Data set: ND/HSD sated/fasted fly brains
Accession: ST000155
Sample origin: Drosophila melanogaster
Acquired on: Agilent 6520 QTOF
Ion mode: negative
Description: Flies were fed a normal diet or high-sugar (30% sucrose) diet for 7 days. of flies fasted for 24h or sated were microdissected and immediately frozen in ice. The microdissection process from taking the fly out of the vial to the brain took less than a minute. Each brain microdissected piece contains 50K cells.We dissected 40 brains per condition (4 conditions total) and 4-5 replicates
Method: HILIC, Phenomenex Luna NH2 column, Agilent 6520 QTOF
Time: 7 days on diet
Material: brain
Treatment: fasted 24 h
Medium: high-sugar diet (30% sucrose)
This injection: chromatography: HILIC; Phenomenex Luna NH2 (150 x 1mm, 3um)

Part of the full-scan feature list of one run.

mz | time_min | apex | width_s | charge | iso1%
417.074 | 7.28 | 6.3e2 | 19 | - | -
148.042 | 7.32 | 9.9e2 | 21 | - | -
195.035 | 7.32 | 7.2e2 | 12 | - | -
225.077 | 7.32 | 7.0e2 | 12 | - | -
210.921 | 7.35 | 1.7e3 | 9 | - | -
186.973 | 7.35 | 9.7e2 | 12 | - | -
281.252 | 7.37 | 9.9e2 | 22 | - | -
233.922 | 7.37 | 7.8e2 | 8 | - | -
179.054 | 7.37 | 7.0e2 | 21 | - | -
249.028 | 7.38 | 1.2e3 | 17 | - | -
177.041 | 7.42 | 9.8e2 | 22 | - | -
150.937 | 7.42 | 7.4e2 | 32 | - | -
338.897 | 7.42 | 6.3e2 | 34 | - | -
98.952 | 7.43 | 9.2e2 | 80 | - | -
310.898 | 7.43 | 6.7e2 | 8 | - | -
659.511 | 7.43 | 6.5e2 | 38 | - | -
138.941 | 7.47 | 1.0e3 | 49 | - | -
261.054 | 7.47 | 1.0e3 | 14 | - | -
1042.048 | 7.47 | 7.9e2 | 24 | - | -
194.903 | 7.50 | 9.0e2 | 7 | - | -
435.085 | 7.60 | 1.1e3 | 14 | - | -
365.227 | 7.60 | 9.9e2 | 27 | - | -
129.091 | 7.60 | 7.0e2 | 8 | - | -
249.030 | 7.67 | 1.2e3 | 14 | - | -
94.981 | 7.67 | 6.4e2 | 13 | - | -
285.047 | 7.68 | 9.6e2 | 10 | - | -
1042.040 | 7.68 | 8.0e2 | 77 | - | -
186.974 | 7.68 | 8.0e2 | 11 | - | -
261.058 | 7.70 | 8.8e2 | 35 | - | -
335.900 | 7.70 | 6.7e2 | 66 | - | -
712.487 | 7.70 | 6.3e2 | 10 | - | -
292.890 | 7.73 | 1.5e3 | 113 | - | -
281.249 | 7.73 | 1.0e3 | 39 | - | -
605.997 | 7.73 | 7.5e2 | 27 | - | -
356.996 | 7.73 | 6.3e2 | 25 | - | -
115.075 | 7.75 | 1.1e3 | 46 | - | -
293.176 | 7.75 | 7.2e2 | 24 | - | -
257.925 | 7.75 | 6.3e2 | 21 | - | -
174.955 | 7.77 | 1.9e3 | 73 | - | -
691.969 | 7.77 | 1.0e3 | 5 | - | -
744.551 | 7.77 | 8.8e2 | 75 | - | -
152.935 | 7.77 | 6.7e2 | 21 | - | -
156.949 | 7.78 | 1.6e3 | 40 | - | -
233.924 | 7.80 | 7.7e2 | 8 | - | -
208.069 | 7.82 | 1.9e3 | 174 | - | -
288.910 | 7.82 | 8.4e2 | 52 | - | -
285.048 | 7.83 | 9.6e2 | 11 | - | -
213.962 | 7.83 | 7.9e2 | 13 | - | -
310.898 | 7.83 | 7.4e2 | 20 | - | -
186.974 | 7.85 | 7.8e2 | 8 | - | -
185.156 | 7.85 | 6.9e2 | 12 | - | -
1031.989 | 7.85 | 6.3e2 | 7 | - | -
233.045 | 7.87 | 1.2e3 | 20 | - | -
155.945 | 7.88 | 1.1e3 | 7 | - | -
119.976 | 7.88 | 1.1e3 | 19 | - | -
396.863 | 7.88 | 8.0e2 | 32 | - | -
135.970 | 7.90 | 8.1e2 | 102 | - | -
717.528 | 7.90 | 6.5e2 | 71 | - | -
256.236 | 7.92 | 1.1e3 | 85 | - | -
254.905 | 7.92 | 9.9e2 | 62 | - | -
730.561 | 7.92 | 6.4e2 | 10 | - | -
156.947 | 7.93 | 1.4e3 | 93 | - | -
114.925 | 7.93 | 7.6e2 | 20 | - | -
249.032 | 7.95 | 1.3e3 | 8 | - | -
194.937 | 7.97 | 2.0e3 | 9 | - | -
270.880 | 7.97 | 1.4e3 | 152 | - | -
121.029 | 7.97 | 7.1e2 | 59 | - | -
983.995 | 7.98 | 1.7e3 | 144 | - | -
279.233 | 8.00 | 7.4e2 | 41 | - | -
88.041 | 8.02 | 8.4e2 | 46 | - | -
285.043 | 8.03 | 1.1e3 | 12 | - | -
177.038 | 8.05 | 8.2e2 | 18 | - | -
335.903 | 8.05 | 6.6e2 | 12 | - | -
435.080 | 8.08 | 9.4e2 | 9 | - | -
285.047 | 8.12 | 1.0e3 | 14 | - | -
1031.980 | 8.12 | 9.1e2 | 56 | - | -
691.976 | 8.13 | 1.4e3 | 132 | - | -
706.992 | 8.13 | 6.4e2 | 34 | - | -
435.086 | 8.15 | 1.0e3 | 16 | - | -
176.928 | 8.15 | 9.2e2 | 73 | - | -
286.911 | 8.17 | 1.6e3 | 65 | - | -
235.181 | 8.17 | 7.5e2 | 34 | - | -
138.020 | 8.20 | 6.5e2 | 16 | - | -
208.071 | 8.22 | 1.3e3 | 11 | - | -
807.988 | 8.22 | 7.5e2 | 5 | - | -
170.041 | 8.22 | 7.4e2 | 18 | - | -
212.072 | 8.22 | 6.3e2 | 14 | - | -
206.011 | 8.23 | 9.9e2 | 17 | - | -
315.251 | 8.25 | 7.3e2 | 16 | - | -
249.028 | 8.27 | 1.4e3 | 33 | - | -
212.912 | 8.27 | 7.8e2 | 29 | - | -
358.877 | 8.27 | 6.8e2 | 69 | - | -
180.033 | 8.28 | 1.7e3 | 9 | - | -
261.056 | 8.30 | 8.6e2 | 23 | - | -
124.990 | 8.30 | 8.0e2 | 10 | - | -
335.901 | 8.32 | 8.1e2 | 19 | - | -
968.997 | 8.32 | 7.8e2 | 51 | - | -
283.984 | 8.32 | 6.5e2 | 17 | - | -
253.017 | 8.33 | 6.8e2 | 8 | - | -
435.080 | 8.35 | 6.6e2 | 7 | - | -
120.036 | 8.37 | 1.2e3 | 33 | - | -
233.924 | 8.38 | 8.4e2 | 45 | - | -
209.071 | 8.38 | 7.4e2 | 6 | - | -
716.525 | 8.40 | 9.1e2 | 18 | - | -
168.962 | 8.40 | 6.4e2 | 23 | - | -
135.029 | 8.42 | 1.1e3 | 12 | - | -
283.988 | 8.42 | 7.0e2 | 10 | - | -
289.060 | 8.43 | 6.7e2 | 4 | - | -
120.039 | 8.45 | 8.7e2 | 17 | - | -
171.011 | 8.47 | 1.4e3 | 12 | - | -
288.907 | 8.47 | 7.7e2 | 16 | - | -
228.204 | 8.47 | 6.5e2 | 24 | - | -
199.169 | 8.48 | 9.6e2 | 22 | - | -
253.021 | 8.50 | 8.2e2 | 19 | - | -
170.043 | 8.52 | 7.4e2 | 31 | - | -
128.032 | 8.52 | 6.8e2 | 16 | - | -
687.549 | 8.52 | 6.6e2 | 11 | - | -
138.940 | 8.53 | 9.5e2 | 66 | - | -
435.084 | 8.53 | 8.9e2 | 19 | - | -
152.934 | 8.53 | 7.5e2 | 21 | - | -
714.512 | 8.55 | 9.9e2 | 8 | 1 | 66
310.897 | 8.55 | 7.7e2 | 13 | - | -
284.266 | 8.55 | 7.6e2 | 34 | - | -
206.009 | 8.57 | 1.2e3 | 55 | - | -
235.177 | 8.57 | 7.6e2 | 8 | - | -
337.900 | 8.57 | 6.9e2 | 42 | - | -
268.154 | 8.58 | 1.0e3 | 11 | - | -
738.508 | 8.58 | 8.9e2 | 17 | - | -
234.924 | 8.58 | 7.0e2 | 7 | - | -
233.926 | 8.58 | 6.5e2 | 10 | - | -
165.979 | 8.60 | 1.3e3 | 8 | - | -
729.564 | 8.60 | 1.1e3 | 45 | - | -
293.180 | 8.60 | 8.2e2 | 8 | - | -
186.973 | 8.62 | 1.0e3 | 56 | - | -
284.267 | 8.62 | 8.2e2 | 28 | - | -
192.903 | 8.63 | 1.2e3 | 131 | - | -
716.519 | 8.63 | 1.0e3 | 28 | - | -
807.990 | 8.63 | 8.8e2 | 131 | - | -
210.924 | 8.65 | 1.9e3 | 24 | - | -
396.863 | 8.67 | 9.7e2 | 25 | - | -
858.523 | 8.67 | 7.0e2 | 35 | - | -
283.986 | 8.67 | 6.4e2 | 10 | - | -
177.040 | 8.68 | 1.1e3 | 7 | - | -
335.901 | 8.68 | 7.4e2 | 22 | - | -
706.994 | 8.73 | 6.7e2 | 65 | - | -
110.976 | 8.75 | 1.8e3 | 11 | - | -
249.031 | 8.75 | 1.2e3 | 13 | - | -
716.527 | 8.75 | 7.9e2 | 8 | - | -
727.549 | 8.75 | 6.5e2 | 29 | - | -
253.218 | 8.75 | 6.3e2 | 23 | - | -
150.938 | 8.75 | 6.2e2 | 14 | - | -
134.972 | 8.77 | 8.5e2 | 40 | - | -
208.070 | 8.78 | 1.5e3 | 39 | - | -
133.993 | 8.78 | 1.2e3 | 6 | - | -
233.924 | 8.78 | 7.4e2 | 15 | - | -
233.044 | 8.80 | 1.4e3 | 68 | - | -
98.952 | 8.80 | 1.3e3 | 35 | - | -
177.038 | 8.80 | 9.8e2 | 6 | - | -
268.077 | 8.80 | 8.8e2 | 51 | - | -
310.899 | 8.80 | 7.4e2 | 22 | - | -
969.001 | 8.80 | 7.3e2 | 36 | - | -
316.120 | 8.82 | 7.4e2 | 11 | - | -
212.909 | 8.83 | 6.5e2 | 6 | - | -
209.068 | 8.85 | 8.7e2 | 23 | - | -
289.057 | 8.85 | 8.0e2 | 12 | - | -
396.864 | 8.85 | 7.6e2 | 12 | - | -
586.345 | 8.85 | 7.6e2 | 11 | - | -
288.907 | 8.85 | 6.7e2 | 12 | - | -
316.116 | 8.87 | 1.2e3 | 34 | - | -
859.529 | 8.87 | 1.2e3 | 16 | - | -
242.079 | 8.87 | 7.0e2 | 13 | - | -
214.908 | 8.87 | 6.4e2 | 10 | - | -
249.027 | 8.88 | 1.4e3 | 8 | - | -
171.007 | 8.88 | 7.2e2 | 24 | - | -
186.975 | 8.88 | 6.8e2 | 21 | - | -
174.956 | 8.90 | 2.0e3 | 27 | - | -
199.169 | 8.90 | 1.0e3 | 35 | - | -
212.912 | 8.90 | 6.7e2 | 9 | - | -
261.057 | 8.90 | 6.5e2 | 17 | - | -
135.031 | 8.92 | 1.3e3 | 44 | - | -
485.293 | 8.92 | 1.1e3 | 9 | - | -
114.926 | 8.92 | 7.0e2 | 25 | - | -
177.039 | 8.93 | 1.0e3 | 36 | - | -
156.950 | 8.95 | 1.2e3 | 26 | - | -
254.905 | 8.95 | 9.9e2 | 32 | - | -
192.902 | 8.95 | 9.2e2 | 15 | - | -
176.984 | 8.97 | 1.3e3 | 9 | - | -
842.591 | 8.97 | 1.0e3 | 10 | 1 | 51
176.928 | 8.97 | 1.0e3 | 34 | - | -
358.875 | 8.97 | 7.9e2 | 7 | - | -
318.095 | 8.97 | 7.4e2 | 25 | - | -
61.989 | 9.00 | 1.3e3 | 14 | - | -
270.879 | 9.00 | 1.3e3 | 57 | - | -
285.045 | 9.00 | 9.0e2 | 31 | - | -
798.563 | 9.00 | 7.3e2 | 10 | - | -
800.577 | 9.02 | 9.8e2 | 8 | - | -
176.982 | 9.05 | 1.3e3 | 125 | - | -
210.915 | 9.08 | 1.8e3 | 19 | - | -
836.543 | 9.08 | 1.5e3 | 8 | - | -
337.121 | 9.08 | 1.2e3 | 10 | - | -
838.553 | 9.08 | 8.2e2 | 10 | - | -
617.269 | 9.08 | 7.8e2 | 12 | - | -
233.047 | 9.10 | 8.5e2 | 17 | - | -
171.007 | 9.10 | 7.0e2 | 8 | - | -
774.560 | 9.12 | 1.3e3 | 7 | - | -
834.524 | 9.12 | 7.5e2 | 10 | 1 | 64
210.919 | 9.15 | 1.6e3 | 8 | - | -
247.047 | 9.17 | 1.2e3 | 10 | - | -
800.552 | 9.17 | 1.1e3 | 8 | 1 | 51
1010.024 | 9.17 | 6.6e2 | 9 | - | -
798.536 | 9.18 | 7.8e2 | 5 | - | -
208.934 | 9.18 | 7.5e2 | 9 | - | -
848.493 | 9.20 | 6.9e2 | 10 | - | -
285.100 | 9.25 | 1.5e3 | 29 | - | -
281.248 | 9.25 | 1.3e3 | 41 | - | -
846.485 | 9.25 | 1.0e3 | 14 | 1 | 55
192.068 | 9.27 | 6.3e2 | 12 | - | -
570.276 | 9.28 | 1.8e3 | 16 | - | -
254.959 | 9.28 | 7.4e2 | 19 | - | -
774.531 | 9.30 | 1.3e3 | 17 | 1 | 54
844.476 | 9.30 | 1.2e3 | 19 | - | -
235.180 | 9.32 | 1.2e3 | 25 | - | -
177.042 | 9.32 | 6.8e2 | 6 | - | -
842.469 | 9.33 | 9.1e2 | 8 | 1 | 50
202.050 | 9.35 | 6.7e2 | 9 | - | -
794.011 | 9.37 | 6.9e2 | 14 | - | -
415.224 | 9.38 | 8.0e2 | 13 | - | -
770.500 | 9.40 | 1.7e3 | 13 | 1 | 47
279.232 | 9.40 | 9.6e2 | 22 | - | -
284.264 | 9.40 | 6.9e2 | 22 | - | -
825.477 | 9.43 | 6.4e2 | 12 | - | -
277.218 | 9.45 | 8.1e2 | 18 | - | -
838.435 | 9.47 | 9.9e2 | 19 | - | -
413.209 | 9.47 | 6.8e2 | 15 | - | -
254.956 | 9.47 | 6.7e2 | 8 | - | -
691.433 | 9.50 | 1.6e3 | 13 | 1 | 49
796.446 | 9.50 | 1.3e3 | 18 | 1 | 54
768.482 | 9.50 | 9.0e2 | 12 | 1 | 44
735.499 | 9.53 | 1.3e3 | 11 | - | -
840.442 | 9.53 | 9.6e2 | 17 | 1 | 54
669.444 | 9.53 | 6.9e2 | 7 | - | -
794.438 | 9.55 | 1.1e3 | 14 | 2 | 61
435.082 | 9.55 | 8.1e2 | 11 | - | -
776.448 | 9.58 | 1.4e3 | 14 | 1 | 52
177.041 | 9.58 | 7.9e2 | 4 | - | -
261.059 | 9.58 | 7.8e2 | 9 | - | -
182.011 | 9.58 | 7.4e2 | 7 | - | -
249.036 | 9.62 | 1.2e3 | 7 | - | -
209.068 | 9.62 | 7.3e2 | 6 | - | -
254.960 | 9.62 | 7.0e2 | 9 | - | -
115.076 | 9.67 | 2.0e3 | 25 | - | -
285.045 | 9.67 | 6.6e2 | 11 | - | -
336.899 | 9.68 | 1.2e3 | 49 | - | -
706.459 | 9.72 | 8.6e2 | 5 | - | -
310.899 | 9.73 | 6.9e2 | 31 | - | -
726.542 | 9.73 | 6.8e2 | 42 | - | -
204.911 | 9.73 | 6.6e2 | 28 | - | -
210.924 | 9.75 | 2.0e3 | 24 | - | -
186.972 | 9.75 | 6.7e2 | 23 | - | -
249.030 | 9.77 | 1.5e3 | 16 | - | -
706.466 | 9.77 | 7.3e2 | 5 | - | -
285.098 | 9.78 | 1.5e3 | 39 | - | -
728.555 | 9.80 | 1.1e3 | 40 | - | -
138.940 | 9.80 | 1.1e3 | 24 | - | -
261.058 | 9.82 | 6.6e2 | 22 | - | -
254.905 | 9.83 | 7.9e2 | 20 | - | -
1031.983 | 9.83 | 6.4e2 | 58 | - | -
227.202 | 9.85 | 1.5e3 | 4 | - | -
258.921 | 9.85 | 1.4e3 | 80 | - | -
156.950 | 9.85 | 1.2e3 | 36 | - | -
214.913 | 9.85 | 7.5e2 | 9 | - | -
742.538 | 9.87 | 1.0e3 | 51 | - | -
435.085 | 9.87 | 7.6e2 | 8 | - | -
270.884 | 9.88 | 1.1e3 | 7 | - | -
227.201 | 9.90 | 1.6e3 | 34 | - | -
171.137 | 9.90 | 1.5e3 | 14 | - | -
292.891 | 9.90 | 1.2e3 | 33 | - | -
177.038 | 9.92 | 8.8e2 | 39 | - | -
233.043 | 9.93 | 1.2e3 | 7 | - | -
233.925 | 9.93 | 1.0e3 | 35 | - | -
310.903 | 9.97 | 6.6e2 | 22 | - | -
208.068 | 10.03 | 1.1e3 | 18 | - | -
272.004 | 10.08 | 8.6e2 | 19 | - | -
319.955 | 10.10 | 1.2e3 | 24 | - | -
273.002 | 10.10 | 1.1e3 | 22 | - | -
270.886 | 10.10 | 7.5e2 | 11 | - | -
418.002 | 10.12 | 9.2e2 | 12 | - | -
375.948 | 10.13 | 1.8e3 | 25 | - | -
181.966 | 10.13 | 1.1e3 | 28 | - | -
241.976 | 10.15 | 1.5e3 | 20 | - | -
417.998 | 10.15 | 9.8e2 | 13 | - | -
958.971 | 10.15 | 6.9e2 | 78 | - | -
163.999 | 10.17 | 1.7e3 | 23 | - | -
521.033 | 10.17 | 8.6e2 | 10 | - | -
433.976 | 10.17 | 8.3e2 | 12 | - | -
376.960 | 10.18 | 8.0e2 | 19 | - | -
288.970 | 10.18 | 6.3e2 | 19 | - | -
414.053 | 10.20 | 7.1e2 | 8 | - | -
335.926 | 10.22 | 8.1e2 | 26 | - | -
892.473 | 10.22 | 7.3e2 | 14 | - | -
156.947 | 10.23 | 1.2e3 | 13 | - | -
183.962 | 10.23 | 6.3e2 | 17 | - | -
691.975 | 10.25 | 1.2e3 | 90 | - | -
171.138 | 10.25 | 1.2e3 | 70 | - | -
79.957 | 10.25 | 9.8e2 | 20 | - | -
135.970 | 10.27 | 8.2e2 | 75 | - | -
1042.038 | 10.27 | 6.5e2 | 36 | - | -
297.976 | 10.28 | 1.3e3 | 12 | - | -
285.047 | 10.28 | 7.7e2 | 8 | - | -
256.236 | 10.28 | 6.7e2 | 30 | - | -
285.100 | 10.30 | 1.3e3 | 61 | - | -
891.471 | 10.33 | 1.7e3 | 21 | - | -
249.031 | 10.35 | 1.3e3 | 8 | - | -
877.955 | 10.35 | 1.2e3 | 15 | 2 | 63
889.958 | 10.35 | 8.4e2 | 24 | 2 | 120
254.960 | 10.35 | 8.3e2 | 9 | - | -
253.021 | 10.35 | 6.6e2 | 9 | - | -
94.981 | 10.38 | 1.3e3 | 29 | - | -
98.952 | 10.38 | 1.1e3 | 77 | - | -
254.906 | 10.38 | 7.7e2 | 22 | - | -
177.041 | 10.40 | 7.7e2 | 5 | - | -
186.973 | 10.40 | 7.4e2 | 59 | - | -
204.914 | 10.40 | 6.5e2 | 13 | - | -
233.044 | 10.42 | 1.1e3 | 41 | - | -
364.888 | 10.42 | 7.9e2 | 19 | - | -
156.983 | 10.42 | 6.3e2 | 10 | - | -
875.944 | 10.43 | 1.3e3 | 17 | 2 | 103
234.922 | 10.43 | 1.3e3 | 61 | - | -
253.018 | 10.43 | 6.8e2 | 11 | - | -
198.959 | 10.43 | 6.5e2 | 18 | - | -
210.920 | 10.45 | 1.5e3 | 21 | - | -
132.936 | 10.48 | 1.4e3 | 78 | - | -
131.083 | 10.48 | 1.1e3 | 21 | - | -
122.968 | 10.48 | 1.1e3 | 17 | - | -
177.037 | 10.48 | 1.0e3 | 7 | - | -
174.085 | 10.48 | 9.8e2 | 25 | - | -
726.544 | 10.48 | 7.8e2 | 46 | 1 | 45
114.923 | 10.48 | 7.8e2 | 17 | - | -
214.911 | 10.48 | 6.7e2 | 8 | - | -
875.949 | 10.50 | 1.1e3 | 25 | - | -
742.537 | 10.50 | 8.0e2 | 63 | - | -
863.437 | 10.50 | 6.8e2 | 22 | - | -
176.929 | 10.52 | 1.0e3 | 66 | - | -
121.029 | 10.52 | 8.3e2 | 59 | - | -
881.023 | 10.52 | 6.6e2 | 22 | - | -
204.911 | 10.53 | 8.8e2 | 12 | - | -
199.169 | 10.53 | 7.1e2 | 35 | - | -
152.935 | 10.53 | 6.5e2 | 43 | - | -
177.039 | 10.62 | 7.5e2 | 8 | - | -
249.033 | 10.63 | 1.4e3 | 9 | - | -
254.904 | 10.63 | 9.5e2 | 31 | - | -
292.060 | 10.63 | 6.7e2 | 12 | - | -
210.922 | 10.65 | 1.7e3 | 15 | - | -
313.114 | 10.68 | 8.4e2 | 12 | - | -
183.015 | 10.68 | 7.6e2 | 13 | - | -
319.029 | 10.68 | 7.4e2 | 13 | - | -
261.056 | 10.70 | 6.4e2 | 37 | - | -
247.044 | 10.72 | 1.9e3 | 37 | - | -
183.017 | 10.72 | 1.2e3 | 18 | - | -
993.005 | 10.72 | 6.8e2 | 10 | - | -
128.037 | 10.72 | 6.3e2 | 20 | - | -
127.051 | 10.73 | 1.9e3 | 22 | - | -
254.958 | 10.75 | 1.1e3 | 109 | - | -
253.020 | 10.75 | 7.0e2 | 34 | - | -
204.912 | 10.75 | 6.8e2 | 14 | - | -
249.033 | 10.77 | 1.1e3 | 10 | - | -
203.020 | 10.77 | 6.6e2 | 21 | - | -
263.036 | 10.77 | 6.3e2 | 19 | - | -
234.920 | 10.78 | 1.5e3 | 18 | - | -
992.510 | 10.78 | 9.3e2 | 19 | 2 | 93
210.924 | 10.80 | 1.6e3 | 9 | - | -
270.882 | 10.82 | 1.0e3 | 31 | - | -
210.920 | 10.87 | 1.9e3 | 21 | - | -
174.953 | 10.88 | 1.6e3 | 12 | - | -
177.037 | 10.90 | 7.8e2 | 15 | - | -
192.901 | 10.92 | 1.2e3 | 26 | - | -
235.179 | 10.92 | 7.9e2 | 8 | - | -
210.924 | 10.93 | 1.5e3 | 12 | - | -
214.914 | 10.93 | 8.5e2 | 8 | - | -
114.926 | 10.93 | 7.4e2 | 64 | - | -
230.915 | 10.93 | 6.8e2 | 25 | - | -
188.936 | 10.95 | 8.3e2 | 10 | - | -
740.521 | 10.97 | 6.8e2 | 106 | - | -
978.491 | 10.98 | 7.9e2 | 13 | 2 | 135
134.973 | 11.02 | 1.2e3 | 40 | - | -
174.955 | 11.03 | 1.6e3 | 26 | - | -
156.949 | 11.03 | 1.5e3 | 71 | - | -
204.912 | 11.05 | 9.9e2 | 20 | - | -
214.918 | 11.07 | 7.5e2 | 6 | - | -
176.931 | 11.08 | 7.5e2 | 33 | - | -
208.069 | 11.15 | 8.8e2 | 42 | - | -
192.903 | 11.25 | 9.9e2 | 14 | - | -
336.902 | 11.25 | 7.4e2 | 5 | - | -
156.984 | 11.25 | 6.9e2 | 6 | - | -
167.040 | 11.25 | 6.6e2 | 15 | - | -
285.045 | 11.27 | 6.5e2 | 14 | - | -
270.883 | 11.28 | 9.7e2 | 14 | - | -
254.900 | 11.30 | 8.6e2 | 15 | - | -
665.218 | 11.30 | 6.6e2 | 9 | - | -
199.169 | 11.32 | 8.7e2 | 20 | - | -
